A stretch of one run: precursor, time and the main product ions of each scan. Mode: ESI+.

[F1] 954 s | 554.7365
371.103 100
372.102 25
355.072 19
373.100 17
372.108 9
223.065 6
356.071 4
299.064 3
374.099 3
357.069 2
297.084 2

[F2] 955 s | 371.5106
355.072 100
356.071 40
285.011 22
267.001 22
356.076 18
299.063 14
357.068 13
268.980 9
176.970 6
268.000 6
223.065 6

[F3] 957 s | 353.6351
167.035 100
149.024 45
279.161 8

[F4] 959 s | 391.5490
149.024 100
167.035 99
168.038 9
279.161 8
150.028 5

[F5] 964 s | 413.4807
391.287 100
392.290 45
301.143 30
207.137 6
171.006 5
302.146 5
393.294 4
189.017 3
401.774 3
196.145 3
267.852 3

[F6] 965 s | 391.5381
149.024 100
167.035 71
150.028 5
168.038 5
279.161 4

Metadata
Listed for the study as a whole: Synechococcus, environmental samples
MS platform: solariX
Preparation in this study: Solid-phase extraction of DOM (PPL), LC-MS/MS in positive mode on a solariX instrument.
Study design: Interlaboratory study of marine dissolved organic matter and algae extracts analysed by LC-MS. Samples A (with 5, 15 and 45 M additions or dilutions) and M are run in triplicate alongside a blank and a QC.
Material: marine dissolved organic matter extract
Method: positive mode MS2, solariX
Title: DOM Interlab-LCMS 2021- Lab 023
